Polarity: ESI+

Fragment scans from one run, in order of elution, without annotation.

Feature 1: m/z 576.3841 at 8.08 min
strong (>30%): 576.383
weak (<5%): 85.101 89.060 107.960 177.114 243.204 254.147 267.128 282.285 299.287 405.285 510.350 532.373 561.528 565.906 573.639 574.370 574.431

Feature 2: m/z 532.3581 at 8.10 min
strong (>30%): 532.359
medium (5-30%): 521.361
weak (<5%): 133.085 144.079 155.105 177.093 199.085 204.985 232.126 243.143 354.210 360.973 363.881 427.444 434.994 467.220 485.363 489.338

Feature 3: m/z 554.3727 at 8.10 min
strong (>30%): 554.370
medium (5-30%): 133.079 210.116 417.235 551.875
weak (<5%): 80.945 90.064 141.165 158.959 177.111 287.187 337.761 344.764 377.280 428.273 463.234 472.428 551.920

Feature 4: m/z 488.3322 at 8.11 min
strong (>30%): 488.331
medium (5-30%): 89.058 102.068 155.097 188.101 485.452
weak (<5%): 80.947 159.077 169.210 171.112 223.169 234.111 248.974 284.885 289.165 338.789 485.375 485.482

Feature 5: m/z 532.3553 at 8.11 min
strong (>30%): 532.359
weak (<5%): 133.085 158.135 199.132 202.148 232.135 340.991 404.264 406.863 450.887 477.332 481.262 488.992 499.361 513.344 521.958 529.284 530.374

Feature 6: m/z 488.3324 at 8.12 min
strong (>30%): 488.330
weak (<5%): 83.081 89.061 133.088 148.912 168.110 175.093 177.106 185.986 248.088 251.109 275.267 305.208 351.197 397.878 485.861 486.273 486.330

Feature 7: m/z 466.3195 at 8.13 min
strong (>30%): 466.319
medium (5-30%): 89.059 121.103 155.097 196.124 215.032 229.852 239.020 241.145 297.307 313.183 327.298 364.181 385.348 463.288 463.342 463.432 464.243

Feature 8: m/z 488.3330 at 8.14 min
strong (>30%): 488.333
weak (<5%): 123.078 133.088 177.113 211.121 217.128 217.192 243.149 339.021 341.116 351.700 353.210 429.184 430.848 477.333 477.865 485.807 486.362

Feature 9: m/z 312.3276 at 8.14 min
strong (>30%): 312.325
medium (5-30%): 88.075 95.086 108.053 117.068 135.128 156.077 185.875 236.031 269.002
weak (<5%): 116.955 186.885 297.203

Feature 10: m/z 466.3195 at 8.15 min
strong (>30%): 466.322
medium (5-30%): 102.062 117.087 133.086 133.112 169.185 177.112 270.330 273.220 283.814 333.171 341.001 404.201 409.245 446.351 464.203
weak (<5%): 259.090 459.279

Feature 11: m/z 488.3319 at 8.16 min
strong (>30%): 488.337
medium (5-30%): 133.084 155.019 158.991 159.077 215.142 224.175 246.842 367.996 448.224 477.338 485.342 485.421

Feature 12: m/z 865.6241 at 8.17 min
strong (>30%): 865.624
weak (<5%): 164.105 173.090 206.895 367.168 413.124 532.952 543.638 554.870 558.827 649.249 666.989 725.375 727.331 733.308 796.941 822.128 861.662

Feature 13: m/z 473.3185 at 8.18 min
strong (>30%): 249.067 305.131 361.189 362.196 417.254 418.264 473.321
medium (5-30%): 138.910 210.120 219.139 219.205 250.060 250.093 295.265 306.134 363.192 365.345 450.339

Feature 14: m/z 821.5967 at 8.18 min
strong (>30%): 821.598
weak (<5%): 82.941 158.963 184.072 233.074 303.225 307.180 381.101 401.174 537.113 618.689 722.613 728.875 758.909 801.374 801.505 819.468 819.555

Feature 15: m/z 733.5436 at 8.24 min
strong (>30%): 733.547
weak (<5%): 123.116 136.893 155.033 184.073 184.887 243.243 252.998 286.071 343.228 359.217 394.702 432.913 628.598 643.446 679.525 729.360 731.481

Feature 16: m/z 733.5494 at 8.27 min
strong (>30%): 733.544
weak (<5%): 80.945 157.094 171.030 171.101 209.009 238.831 242.852 263.025 284.814 332.864 344.768 449.316 562.808 563.339 678.770 730.604 731.470

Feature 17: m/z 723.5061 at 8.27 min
strong (>30%): 723.506
medium (5-30%): 80.947 118.139 234.832 246.113 268.128 331.199 420.240 642.417 704.984
weak (<5%): 95.090 169.083 233.148 323.169 420.922 463.260 552.270 615.547

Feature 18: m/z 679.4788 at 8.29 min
strong (>30%): 679.471
medium (5-30%): 89.058 135.114 165.087 203.067 226.949 306.019 509.328 514.881 639.434 677.022
weak (<5%): 202.897 255.059 558.018 573.355 613.454 676.449 677.845

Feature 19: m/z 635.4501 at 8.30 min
strong (>30%): 635.444
medium (5-30%): 157.024 284.814 633.153 633.437
weak (<5%): 125.095 132.987 155.118 173.079 184.892 200.967 211.113 316.993 320.829 322.975 462.404 466.723 545.626

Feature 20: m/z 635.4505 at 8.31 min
strong (>30%): 635.453
medium (5-30%): 198.192 285.762 351.162 364.954 424.723 529.772 575.094 633.430
weak (<5%): 203.054 211.086 215.085 285.810 297.036 300.786 342.777 543.419 615.474

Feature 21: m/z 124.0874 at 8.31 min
strong (>30%): 124.087
weak (<5%): 116.976

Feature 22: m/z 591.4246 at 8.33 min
strong (>30%): 591.424
medium (5-30%): 159.103 283.312 308.985 310.310 325.052 403.241 450.421 485.703 589.425
weak (<5%): 184.887 190.901 196.085 243.212 369.233 424.373 521.434 547.708

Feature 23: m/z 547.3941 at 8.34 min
strong (>30%): 547.394
weak (<5%): 190.885 207.056 221.117 313.017 321.212 378.946 402.738 487.106 535.461

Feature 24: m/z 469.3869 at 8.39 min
strong (>30%): 469.389
weak (<5%): 171.133 190.855 284.816 332.913 424.247 424.722 427.998 435.281 466.526 467.847

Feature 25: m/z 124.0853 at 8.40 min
strong (>30%): 124.087
weak (<5%): 97.082

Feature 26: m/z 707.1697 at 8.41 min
strong (>30%): 707.173
weak (<5%): 184.070 266.154 285.024 297.088 298.084 356.085 357.090 359.019 373.095 375.102 375.146 484.366 517.404 521.136 521.300 551.423 705.458

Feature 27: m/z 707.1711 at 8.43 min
strong (>30%): 707.165
medium (5-30%): 225.052
weak (<5%): 129.087 134.111 184.891 194.975 225.091 281.040 301.060 307.024 333.207 355.081 374.104 595.068 614.514 663.258 704.423 705.411

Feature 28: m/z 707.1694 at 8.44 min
strong (>30%): 707.168
medium (5-30%): 350.797 355.066 373.098
weak (<5%): 207.037 223.062 259.110 285.023 296.137 299.032 300.071 371.115 384.764 414.910 429.075 430.077 510.821 703.531

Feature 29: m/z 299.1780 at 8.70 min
strong (>30%): 299.182
medium (5-30%): 117.970 123.048 163.066 248.881 255.140 263.086

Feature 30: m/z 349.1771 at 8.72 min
strong (>30%): 126.072 169.998 186.969 192.903 199.086 333.016 347.183

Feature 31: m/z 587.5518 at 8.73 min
strong (>30%): 587.548
medium (5-30%): 174.078 208.910 249.887 251.122 254.198 337.074 349.284 416.910 558.025 585.447
weak (<5%): 148.983 250.851 358.737 411.242 420.251 505.320

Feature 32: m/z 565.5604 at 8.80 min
strong (>30%): 282.280 310.311 565.568
medium (5-30%): 281.295 283.283 299.305 309.326 311.310 327.334
weak (<5%): 90.972 123.079 190.902 227.083 229.911 284.815 423.038 525.633 561.840

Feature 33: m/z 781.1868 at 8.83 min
strong (>30%): 781.180
medium (5-30%): 180.907 225.044 257.026 257.121 265.175 269.831 272.085 276.966 285.818 286.016 295.104 299.062 315.959 357.069 360.028 458.754 644.335

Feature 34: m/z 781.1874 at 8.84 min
strong (>30%): 781.181
medium (5-30%): 203.050 204.915 223.064 284.804 372.104 447.112
weak (<5%): 80.950 209.079 275.885 301.059 321.971 356.079 385.782 490.751 618.803 760.088 778.552

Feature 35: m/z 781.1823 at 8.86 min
strong (>30%): 781.186
medium (5-30%): 117.090 176.947 213.148 225.046 286.014 300.065 445.115 447.124 528.553 772.313
weak (<5%): 355.068 373.098 447.073 448.118 511.827 717.045 734.932

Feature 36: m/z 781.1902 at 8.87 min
strong (>30%): 781.186
medium (5-30%): 225.061 249.097 253.113 301.062 340.786 341.812 342.775 355.072 356.081 367.004 390.119 400.733 446.116 491.055 570.271 617.499 700.744

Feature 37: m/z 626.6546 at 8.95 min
strong (>30%): 190.904 623.027 624.035
medium (5-30%): 109.100 149.951 170.981 183.950 208.918 249.934 249.981 263.026 269.927 291.953 393.972 414.988 477.011 541.000 560.070

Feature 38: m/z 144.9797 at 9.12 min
strong (>30%): 121.965
medium (5-30%): 131.961 140.093 144.981

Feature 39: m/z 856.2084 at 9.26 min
strong (>30%): 856.204
medium (5-30%): 132.989 173.067 190.910 226.951 230.938 233.173 237.112 288.821 357.075 360.030 373.089 384.725 415.013 429.086 516.715 530.940 575.911

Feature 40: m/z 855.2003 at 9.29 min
strong (>30%): 855.204
medium (5-30%): 82.943 101.083 223.059 224.063 231.003 245.032 302.083 343.037 355.084 356.061 371.114 446.126 447.146 497.088 534.670 546.778 689.263

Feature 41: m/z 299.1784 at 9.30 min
strong (>30%): 299.181
medium (5-30%): 123.089 129.995 184.887 185.066 211.124 253.177

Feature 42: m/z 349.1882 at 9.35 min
strong (>30%): 263.228 303.160 303.836 307.095 347.165
medium (5-30%): 103.072 130.950 195.138 300.913 317.175 347.225

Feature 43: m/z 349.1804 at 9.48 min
strong (>30%): 349.181
medium (5-30%): 265.130 347.173
weak (<5%): 231.971 286.891 308.988 309.844 317.702 332.965

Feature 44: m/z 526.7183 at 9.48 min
strong (>30%): 190.902
medium (5-30%): 139.038 141.096 156.988 164.925 188.927 192.898 193.089 197.084 208.906 209.906 210.919 259.154 310.945 359.813 439.055 488.224 524.229

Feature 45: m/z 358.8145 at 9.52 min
strong (>30%): 190.901
medium (5-30%): 115.961 158.964 178.900 191.032 191.900 208.915 209.912 217.088 357.154 357.224 357.263
weak (<5%): 80.950 192.898 222.979 233.913 334.992 356.983

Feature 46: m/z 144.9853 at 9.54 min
strong (>30%): 121.966
medium (5-30%): 102.097 123.968 131.961 132.958

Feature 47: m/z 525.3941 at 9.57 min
strong (>30%): 190.902
medium (5-30%): 107.964 135.969 188.911 191.903 192.891 192.915 208.910 236.987 243.180 268.844 280.974 356.814 358.823 358.851 360.120 523.270 525.394

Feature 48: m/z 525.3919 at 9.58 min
strong (>30%): 190.903
medium (5-30%): 123.045 139.082 188.910 191.904 208.911 259.114 269.002 331.133 355.099 357.002 359.008 451.187 458.071 482.001 522.258 522.586 525.392

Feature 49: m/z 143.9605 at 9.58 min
strong (>30%): 121.965
medium (5-30%): 123.963 131.962 132.969
weak (<5%): 133.974

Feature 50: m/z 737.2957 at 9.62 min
strong (>30%): 569.378 570.385
medium (5-30%): 90.065 194.118 197.079 230.122 259.131 294.151 358.815 395.828 403.145 427.182 457.261 478.226 570.431 571.395 587.395 653.983

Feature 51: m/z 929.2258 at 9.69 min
strong (>30%): 929.224
medium (5-30%): 162.919 170.058 190.897 190.996 199.963 223.068 226.085 299.059 300.065 356.077 358.081 359.033 364.775 430.097 446.125 495.008 596.797

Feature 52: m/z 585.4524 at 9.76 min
strong (>30%): 80.948 585.452
medium (5-30%): 107.975 248.058 248.863 347.070 529.385 531.396 563.015 563.551
weak (<5%): 201.120 216.939 232.981 237.111 263.015 350.912 413.685 548.899

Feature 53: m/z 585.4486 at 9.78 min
strong (>30%): 585.451
medium (5-30%): 80.948
weak (<5%): 151.036 193.090 209.919 248.865 250.862 262.833 267.040 267.121 280.270 340.844 418.127 445.127 457.766 542.182 576.188 578.130

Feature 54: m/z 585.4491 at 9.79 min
strong (>30%): 585.450
medium (5-30%): 80.949
weak (<5%): 167.081 190.903 217.075 217.099 247.037 248.868 249.130 331.184 335.018 367.037 369.871 415.013 418.777 420.214 464.996 530.389

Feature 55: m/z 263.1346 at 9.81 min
strong (>30%): 261.131 263.137
medium (5-30%): 212.876 220.865 228.891 233.901 238.879
weak (<5%): 116.977 138.987 243.872 251.909 261.190

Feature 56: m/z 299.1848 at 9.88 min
strong (>30%): 299.186
medium (5-30%): 101.073 111.117 129.987 253.025 253.182 279.229 287.039
weak (<5%): 95.084 148.936

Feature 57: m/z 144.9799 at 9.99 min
strong (>30%): 121.967
medium (5-30%): 116.972 123.967 144.982
weak (<5%): 91.946 117.957 119.977 131.957

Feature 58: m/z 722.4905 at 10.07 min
strong (>30%): 685.436
medium (5-30%): 495.262 551.326 663.456 664.456 686.438
weak (<5%): 439.201 440.210 552.329 607.394 608.406 665.457 687.433

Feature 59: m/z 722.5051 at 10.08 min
strong (>30%): 685.436
medium (5-30%): 551.331 663.451 686.435
weak (<5%): 327.077 439.203 495.272 607.404 664.474 687.443

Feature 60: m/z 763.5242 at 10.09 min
strong (>30%): 101.071
medium (5-30%): 90.974 102.074 132.984 173.077 190.905 223.155 294.890 337.803 425.016 526.045 559.786 593.230 594.222 634.261 743.063
weak (<5%): 601.086 707.031

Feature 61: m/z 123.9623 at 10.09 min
strong (>30%): 83.058 123.965

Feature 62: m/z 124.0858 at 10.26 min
strong (>30%): 124.087
weak (<5%): 83.061 116.965

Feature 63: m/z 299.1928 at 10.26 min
strong (>30%): 90.977 147.117 175.021 253.179 283.208 297.177
medium (5-30%): 129.987 225.018 227.093 231.059 243.120 252.961

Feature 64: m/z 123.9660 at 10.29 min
strong (>30%): 83.060

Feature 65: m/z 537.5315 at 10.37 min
strong (>30%): 282.276 537.535
medium (5-30%): 203.057 281.296 283.280 299.309 364.034 381.803
weak (<5%): 246.932 254.231 293.877 318.995 319.792 329.040 333.162 336.805 387.252 471.780
